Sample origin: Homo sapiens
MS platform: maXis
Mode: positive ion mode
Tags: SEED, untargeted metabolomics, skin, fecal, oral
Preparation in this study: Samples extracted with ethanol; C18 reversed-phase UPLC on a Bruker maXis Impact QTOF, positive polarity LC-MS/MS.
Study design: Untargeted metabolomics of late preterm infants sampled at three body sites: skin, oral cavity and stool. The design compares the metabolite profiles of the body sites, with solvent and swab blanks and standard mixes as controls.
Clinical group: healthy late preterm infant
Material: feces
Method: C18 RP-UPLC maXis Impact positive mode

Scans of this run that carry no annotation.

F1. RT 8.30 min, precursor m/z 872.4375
89.062 4
133.089 12
147.050 11
177.116 4
285.015 7
355.077 100
356.078 41
357.075 21
358.075 5
373.090 6
872.436 10

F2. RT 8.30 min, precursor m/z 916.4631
133.088 10
147.050 6
355.077 75
356.078 23
357.076 13
601.324 100
602.328 29
603.329 7
916.464 9

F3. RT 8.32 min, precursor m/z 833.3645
133.088 1
147.050 2
285.015 1
286.016 1
287.016 1
355.077 4
356.078 7
357.076 10
358.075 3
359.074 1
375.088 1
830.413 1
831.403 1
833.365 100

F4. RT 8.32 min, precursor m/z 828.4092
89.062 5
133.088 8
147.050 13
177.116 4
285.015 8
355.078 100
356.078 35
357.075 21
358.075 5
373.087 7
828.409 7

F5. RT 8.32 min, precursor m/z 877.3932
89.061 1
133.089 2
147.050 2
177.118 1
285.018 1
355.077 6
356.078 8
357.076 10
358.074 3
359.074 1
874.445 1
875.452 1
875.597 1
877.391 100

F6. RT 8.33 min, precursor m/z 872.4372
89.062 5
133.089 13
145.072 4
147.050 10
191.078 4
285.015 6
355.077 100
356.078 35
357.077 22
358.077 5
373.089 9
872.442 9

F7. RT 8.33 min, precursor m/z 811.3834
89.063 4
133.089 9
147.050 17
148.054 4
285.017 9
337.112 4
355.077 100
356.079 27
357.076 20
358.079 5
373.089 7

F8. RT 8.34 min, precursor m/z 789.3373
133.089 1
147.050 1
184.078 1
285.016 1
286.016 1
287.016 1
355.077 3
356.078 5
357.076 9
358.075 3
359.077 1
475.328 1
789.338 100

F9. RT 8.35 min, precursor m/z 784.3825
133.089 6
147.050 14
191.077 5
285.016 10
355.078 100
356.078 33
357.075 19
358.075 5
373.088 6
784.383 4

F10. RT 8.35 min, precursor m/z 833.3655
89.062 1
133.088 1
147.049 2
177.114 1
285.011 1
287.013 1
355.076 4
356.078 7
357.023 1
357.076 11
358.078 3
359.067 1
829.584 1
833.364 100

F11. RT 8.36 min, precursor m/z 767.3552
89.061 4
133.090 7
145.071 5
147.051 23
191.079 4
195.055 6
285.016 17
286.018 5
299.068 5
337.113 7
355.077 100
356.077 31
357.075 18
373.088 6

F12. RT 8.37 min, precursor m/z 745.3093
147.050 1
287.011 1
355.076 2
356.077 3
357.075 8
358.076 2
359.071 1
745.309 100

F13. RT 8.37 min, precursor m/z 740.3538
133.088 7
145.071 5
147.050 18
191.077 5
195.054 6
285.014 12
355.077 100
356.077 39
357.074 23
373.089 7

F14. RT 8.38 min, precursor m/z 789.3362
89.062 1
133.089 1
147.049 1
184.077 2
287.014 1
355.077 3
356.078 5
357.075 8
358.075 2
359.070 1
785.552 1
786.563 1
787.534 1
789.336 100

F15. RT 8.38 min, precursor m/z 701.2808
147.050 1
356.077 2
357.075 4
358.075 1
701.282 100

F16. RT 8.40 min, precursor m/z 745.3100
145.070 1
147.050 2
184.077 1
285.016 1
287.013 1
355.076 2
356.078 4
357.075 7
358.074 2
359.069 1
743.512 1
745.309 100

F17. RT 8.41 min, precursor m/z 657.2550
356.076 1
357.074 2
358.075 1
657.254 100

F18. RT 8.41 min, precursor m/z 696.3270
145.071 10
147.050 19
189.098 5
195.053 5
285.014 14
299.067 6
355.077 100
356.077 37
357.075 20
373.088 6

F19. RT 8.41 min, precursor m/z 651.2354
145.070 4
285.015 4
337.111 100
338.115 21
355.077 31
356.077 10

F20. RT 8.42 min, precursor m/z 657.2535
356.078 1
357.075 2
358.073 1
657.254 100

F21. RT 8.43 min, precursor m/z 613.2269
356.077 1
357.077 2
358.077 1
610.340 1
611.419 1
613.227 100

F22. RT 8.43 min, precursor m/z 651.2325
337.111 100
338.114 19
355.077 14
356.079 6

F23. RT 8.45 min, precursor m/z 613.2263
117.094 1
317.177 1
357.075 2
358.071 1
505.294 1
610.349 1
611.418 3
613.226 100

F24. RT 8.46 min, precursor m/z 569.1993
123.119 1
133.088 1
288.014 1
357.074 2
358.076 1
545.376 1
566.390 1
567.315 1
567.393 2
569.199 100

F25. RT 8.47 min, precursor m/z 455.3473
95.088 8
135.120 8
147.115 6
149.135 14
407.340 8
435.331 12
436.340 6
437.351 29
438.358 12
452.325 10
452.527 14
453.345 19
453.530 12
455.343 100

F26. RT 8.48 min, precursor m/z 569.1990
269.137 2
337.109 3
565.893 2
567.379 3
569.198 100

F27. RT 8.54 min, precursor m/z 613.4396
217.107 3
317.180 5
337.113 4
610.360 4
611.423 64
611.919 44
613.440 100

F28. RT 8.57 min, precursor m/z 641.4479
99.082 1
117.094 5
157.126 1
175.137 3
305.163 5
313.204 2
325.204 3
337.107 4
338.110 1
505.330 2
638.429 3
638.956 2
639.455 6
641.449 100

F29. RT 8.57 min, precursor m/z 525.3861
522.605 22
523.363 10
523.613 12
525.388 100

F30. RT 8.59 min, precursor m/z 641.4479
117.093 3
133.089 1
175.135 4
233.181 1
305.163 5
325.206 3
331.212 1
337.112 4
389.259 2
447.301 2
638.436 1
638.937 1
639.441 2
641.449 100
